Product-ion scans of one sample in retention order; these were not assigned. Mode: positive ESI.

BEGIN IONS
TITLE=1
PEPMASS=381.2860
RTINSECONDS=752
126.0893 76
157.1352 49
176.0638 145
178.0891 84
180.0997 71
206.1211 111
222.1117 57
234.1118 493
236.1280 233
237.1238 59
264.1337 60
265.1850 52
266.1396 58
279.1651 167
291.1702 620
292.1721 148
293.1896 50
308.1887 47
316.1000 47
336.1412 61
336.2282 785
337.1724 49
337.2274 72
338.2370 52
379.2743 80
381.2859 999
END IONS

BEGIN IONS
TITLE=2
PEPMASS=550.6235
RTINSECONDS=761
176.0691 46
193.1233 56
298.3464 210
411.1639 47
550.6291 999
END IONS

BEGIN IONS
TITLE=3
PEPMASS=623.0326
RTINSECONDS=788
204.9751 38
274.9346 42
287.9451 39
289.9418 104
290.9283 44
329.9604 35
331.9508 91
351.9591 99
353.9574 68
393.9681 173
395.9618 38
413.9742 122
415.9717 141
455.9855 166
457.9852 45
475.9914 233
477.9878 413
478.9895 41
494.0025 37
495.9995 50
540.0041 999
541.0109 106
558.0139 350
559.0220 54
623.0292 885
END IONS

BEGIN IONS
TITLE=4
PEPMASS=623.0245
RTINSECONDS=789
287.9413 79
289.9720 95
290.9210 86
331.9466 131
351.9567 95
351.9907 74
373.9522 72
393.9718 235
394.0018 199
395.9675 96
413.9708 119
414.0177 136
415.9663 180
455.9796 209
456.0285 185
456.0744 77
457.9818 86
475.9769 218
476.0377 165
477.9774 377
478.0308 284
539.8837 187
539.9980 999
540.0449 719
540.9944 149
557.9133 75
558.0060 291
558.0627 262
END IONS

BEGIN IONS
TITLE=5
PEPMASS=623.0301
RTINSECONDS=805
125.9914 44
204.9700 44
269.9350 43
274.9323 43
287.9427 70
289.9419 104
290.9247 47
291.9351 50
292.9252 49
329.9549 57
331.9522 150
333.9497 50
351.9553 121
352.9392 63
353.9573 58
393.9649 287
395.9654 71
411.9764 51
413.9747 198
415.9682 142
455.9837 243
457.9766 59
475.9905 298
477.9850 432
478.9768 48
539.9984 999
540.9970 121
558.0107 327
END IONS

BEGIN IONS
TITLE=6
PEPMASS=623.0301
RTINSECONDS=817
125.9916 44
274.9300 38
287.9481 38
289.9441 76
290.9285 54
291.9378 49
329.9575 46
331.9557 144
333.9486 52
349.9638 42
351.9587 109
353.9529 50
373.9659 63
393.9691 245
395.9659 46
413.9772 158
415.9740 151
416.9599 41
455.9881 224
457.9810 86
475.9957 245
477.9906 388
478.9826 63
540.0071 983
541.0118 105
558.0167 354
559.0216 43
623.0349 999
END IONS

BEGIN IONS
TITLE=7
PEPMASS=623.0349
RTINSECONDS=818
125.9930 57
269.9381 44
287.9492 50
289.9441 83
291.9402 43
311.9476 38
329.9574 55
331.9552 135
333.9511 38
349.9652 39
351.9619 96
352.9453 43
353.9561 52
373.9637 56
393.9713 223
395.9665 38
413.9776 148
415.9734 136
455.9887 220
457.9821 64
475.9933 223
477.9899 372
478.9855 49
540.0067 999
541.0090 114
558.0150 346
559.0206 43
623.0317 906
END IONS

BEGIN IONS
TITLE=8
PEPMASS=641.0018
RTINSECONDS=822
196.1191 184
240.1674 199
245.1199 308
268.9208 177
332.0224 182
379.0688 199
382.1945 197
449.1730 192
495.0822 169
496.1106 174
518.1577 172
542.9193 207
602.0337 999
637.9772 202
END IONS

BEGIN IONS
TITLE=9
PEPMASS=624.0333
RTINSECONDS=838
393.9695 30
477.9861 55
540.0012 129
540.0557 44
558.0122 47
622.0242 999
622.0927 301
END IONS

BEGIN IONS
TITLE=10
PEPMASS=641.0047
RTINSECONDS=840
214.1059 230
280.1829 237
374.8755 243
478.0578 227
518.0493 224
601.9833 629
602.0220 999
603.0207 249
END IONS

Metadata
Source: Cutibacterium acnes
MS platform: maXis
Preparation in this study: XAD16 resin extracted with methanol, freeze-dried and resuspended; UPLC (Kinetex C18 50x2.1 mm) with maXis Q-TOF, ESI positive, MS/MS.
Extract: methanol-water (4:1)
Medium: BHI with XAD16
Material: culture XAD16 extract
Setting: anaerobic
Treatment: monoculture
Strain: KPA171202
Method: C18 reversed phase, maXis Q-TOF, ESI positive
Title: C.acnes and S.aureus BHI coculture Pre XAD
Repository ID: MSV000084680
